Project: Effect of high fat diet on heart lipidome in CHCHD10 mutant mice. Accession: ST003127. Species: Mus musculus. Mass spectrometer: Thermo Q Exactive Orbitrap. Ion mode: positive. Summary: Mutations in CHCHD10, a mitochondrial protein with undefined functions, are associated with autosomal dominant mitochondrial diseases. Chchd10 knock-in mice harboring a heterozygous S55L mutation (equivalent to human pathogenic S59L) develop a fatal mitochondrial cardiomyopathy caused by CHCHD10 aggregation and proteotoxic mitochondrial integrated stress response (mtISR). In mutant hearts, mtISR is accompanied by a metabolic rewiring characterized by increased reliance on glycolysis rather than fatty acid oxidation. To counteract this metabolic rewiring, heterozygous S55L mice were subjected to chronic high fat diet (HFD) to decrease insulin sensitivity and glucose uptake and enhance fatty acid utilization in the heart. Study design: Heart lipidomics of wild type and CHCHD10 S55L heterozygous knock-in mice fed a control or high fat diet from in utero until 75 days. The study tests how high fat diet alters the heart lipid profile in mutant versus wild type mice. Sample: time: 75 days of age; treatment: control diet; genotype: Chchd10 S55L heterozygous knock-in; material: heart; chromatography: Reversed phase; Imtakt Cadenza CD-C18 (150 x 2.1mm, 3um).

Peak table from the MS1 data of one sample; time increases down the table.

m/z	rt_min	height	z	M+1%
800.5797	10.38	3.9e5	1	53
818.5897	10.40	3.8e5	1	50
494.3604	10.44	3.5e5	1	28
772.6138	10.44	2.6e5	1	48
971.4993	10.44	2.3e5	1	52
949.5174	10.46	4.9e5	1	53
927.5355	10.48	8.6e5	1	54
336.3258	10.50	1.1e6	1	24
319.2993	10.50	2.2e5	1	21
884.5433	10.61	3.0e5	1	62
284.2946	10.63	3.1e5	1	20
354.4092	10.65	3.3e6	1	28
391.2840	10.65	1.1e6	1	27
413.2659	10.65	6.0e5	1	26
478.4102	10.65	2.6e5	1	27
340.3936	10.67	2.5e6	1	26
728.5879	10.69	2.6e5	1	48
774.5641	10.69	2.1e5	1	47
326.3779	10.81	9.0e5	1	24
567.3801	10.83	3.9e5	1	30
545.3983	10.83	2.1e5	1	42
593.3957	10.85	5.2e5	1	34
571.4138	10.85	3.2e5	1	40
684.5619	10.92	2.2e5	1	37
393.2972	10.94	9.3e5	1	25
408.2793	10.94	2.3e5	1	22
860.5433	11.06	2.4e5	1	52
606.4496	11.10	2.3e5	1	40
580.4337	11.19	6.0e5	1	33
473.3178	11.25	1.1e6	1	35
574.4383	11.25	3.6e5	1	34
836.5430	11.39	5.9e5	1	53
841.4982	11.42	3.6e5	1	52
599.5031	11.42	3.1e5	1	45
925.5194	11.44	1.9e6	1	55
947.5012	11.44	1.0e6	1	49
942.5462	11.44	4.7e5	1	52
969.4834	11.44	4.1e5	1	49
370.4040	11.87	2.0e6	1	26
886.5583	11.89	2.6e5	1	57
812.5432	11.89	2.1e5	1	49
856.5113	11.91	2.4e6	1	53
878.4933	11.91	7.4e5	1	50
900.4751	11.91	3.0e5	1	57
929.5508	11.93	2.8e5	1	51
606.4757	11.95	6.6e5	1	36
628.4576	11.95	2.1e5	1	36
951.5338	11.97	3.4e5	1	53
852.5531	12.12	3.2e5	1	52
776.2315	12.12	3.0e5	1	77
702.5065	12.18	2.3e5	1	46
788.5426	12.24	1.3e6	1	47
337.2732	12.24	1.1e6	1	23
793.4979	12.24	1.1e6	1	47
771.5160	12.24	5.7e5	1	48
815.4798	12.24	4.7e5	1	46
786.5996	12.28	4.3e5	1	45
802.5942	12.36	4.7e5	1	41
594.4484	12.38	2.1e5	1	33
862.5577	12.38	2.1e5	1	60
303.3041	12.40	4.2e5	1	28
360.3228	12.42	6.6e5	1	25
321.3146	12.45	2.3e6	1	23
649.6592	12.45	2.7e5	1	42
282.2785	12.45	2.6e5	1	11
312.3254	12.47	3.3e5	1	22
576.4646	12.47	2.4e5	1	56
832.5105	12.49	4.2e6	1	51
854.4924	12.49	1.2e6	1	53
876.4742	12.51	5.5e5	1	49
512.4666	12.55	3.9e5	1	40
441.2969	12.55	2.9e5	-	-
752.5210	12.55	2.3e5	1	36
612.1621	12.61	2.7e5	-	-
826.5944	12.67	4.3e5	1	51
800.5785	12.67	4.3e5	1	48
905.5136	12.67	3.6e5	1	48
828.5525	12.69	2.5e6	1	54
900.5584	12.69	5.2e5	1	51
850.5348	12.69	3.5e5	1	64
623.5030	12.69	2.8e5	1	47
419.3148	12.71	5.1e5	-	-
620.4912	12.71	4.1e5	1	41
824.5782	12.73	2.3e5	1	50
778.5371	12.75	4.4e5	1	48
552.1962	12.75	2.4e5	1	53
576.4652	12.79	2.6e5	1	38
802.5946	12.81	3.4e5	1	50
808.5111	12.94	7.2e5	1	51
612.1623	12.94	3.0e5	1	61
728.5214	12.96	5.2e5	1	45
830.4939	12.96	2.1e5	1	48
900.5512	13.00	5.9e5	1	61
821.5313	13.00	3.0e5	1	49
838.5580	13.02	9.0e5	1	57
843.5132	13.02	5.9e5	1	52
339.2888	13.02	3.3e5	1	21
865.4951	13.02	2.8e5	1	48
385.2730	13.02	2.4e5	1	30
869.3715	13.04	1.2e6	1	61
891.3533	13.04	7.1e5	1	63
970.4921	13.04	6.3e5	1	88
907.3270	13.04	4.6e5	1	61
886.3979	13.04	4.5e5	1	70
956.4761	13.04	2.8e5	1	63
914.4299	13.04	2.0e5	1	58
927.5342	13.08	1.0e6	1	50
949.5160	13.08	5.2e5	1	52
702.5058	13.10	2.1e5	1	51
944.5608	13.12	2.1e5	1	57
1169.7138	13.14	3.1e5	1	64
312.3255	13.18	2.1e6	1	21
754.5369	13.18	8.7e5	1	47
854.5679	13.18	2.0e5	1	52
1153.7194	13.24	8.3e5	1	68
1175.7011	13.24	4.4e5	1	66
717.5532	13.28	3.1e5	1	40
800.5776	13.30	2.1e5	1	49
858.5267	13.43	3.5e5	1	60
769.4979	13.45	3.8e5	1	47
311.2575	13.45	2.3e5	1	20
764.5435	13.47	3.2e5	1	49
747.5152	13.47	2.2e5	1	57
800.5184	13.51	4.6e5	1	52
819.5131	13.55	2.9e5	1	61
1179.7348	13.57	2.3e5	1	86
834.5266	13.57	2.1e5	1	51
452.5181	13.59	6.3e5	1	26
814.5585	13.59	4.2e5	1	45
876.5492	13.61	2.3e6	1	55
884.5409	13.61	1.2e6	1	60
608.4638	13.61	1.1e6	1	40
786.5048	13.61	6.0e5	1	55
892.5232	13.61	4.3e5	1	57
907.5252	13.61	2.9e5	1	46
802.5339	13.63	6.9e5	-	-
961.5269	13.63	3.9e5	1	52
826.5336	13.71	1.3e6	1	48
599.5022	13.71	8.6e5	1	46
905.5131	13.71	7.0e5	1	78
793.4973	13.71	6.9e5	1	46
623.5022	13.71	6.6e5	1	42
883.5309	13.71	3.5e5	-	-
815.4789	13.71	2.8e5	1	47
927.4948	13.71	2.7e5	1	77
788.5421	13.73	1.1e6	1	55
900.5574	13.73	9.8e5	1	54
326.3409	13.73	4.9e5	1	21
771.5156	13.75	3.4e5	1	54
880.5830	13.79	9.2e5	1	59
836.5201	13.79	5.2e5	1	53
697.5239	13.79	4.6e5	1	42
675.5420	13.81	3.5e6	1	41
678.5053	13.83	8.8e5	1	42
931.5284	13.85	3.3e5	1	55
649.5178	13.85	3.1e5	1	54
1020.7895	13.85	2.4e5	1	67
926.5735	13.89	4.9e5	1	59
842.5067	13.93	2.5e5	-	-
773.5307	13.95	2.8e6	1	49
339.2885	13.95	2.7e6	1	26
817.4944	13.95	1.6e6	1	47
755.5176	13.95	5.7e5	1	56
803.5366	13.95	3.6e5	-	-
546.4871	13.95	3.4e5	-	-
833.4685	13.95	2.3e5	1	51
874.6507	13.95	2.1e5	1	50
337.2727	13.97	2.5e6	1	22
811.4824	13.97	6.9e5	1	46
590.4800	13.97	3.4e5	1	37
902.4721	13.97	3.0e5	1	56
494.5646	14.01	3.0e5	1	39
763.5081	14.01	2.7e5	1	32
852.4744	14.05	3.8e5	1	55
726.5012	14.07	2.0e5	-	-
850.5926	14.09	2.0e5	-	-
808.5102	14.11	4.3e6	1	50
704.5202	14.11	2.2e6	1	41
739.5141	14.11	6.6e5	-	-
800.5780	14.11	4.7e5	1	44
850.2494	14.11	4.5e5	1	82
982.5105	14.11	2.3e5	-	-
792.4922	14.11	2.1e5	-	-
874.5553	14.11	2.1e5	-	-
723.5382	14.13	2.9e6	1	45
851.5951	14.13	2.6e5	-	-
776.5170	14.15	8.6e5	1	48
988.5235	14.15	3.3e5	-	-
990.5424	14.15	3.1e5	-	-
985.6741	14.17	9.5e5	-	-
889.6205	14.17	9.1e5	-	-
878.4903	14.17	4.0e5	-	-
853.0515	14.19	2.3e6	1	17
920.5366	14.19	2.1e6	1	48
910.5056	14.19	1.2e6	1	44
705.5518	14.19	9.3e5	1	44
388.3416	14.19	8.3e5	-	-
857.5127	14.19	6.7e5	-	-
849.5409	14.19	5.4e5	2	108
874.6040	14.20	8.6e5	1	57
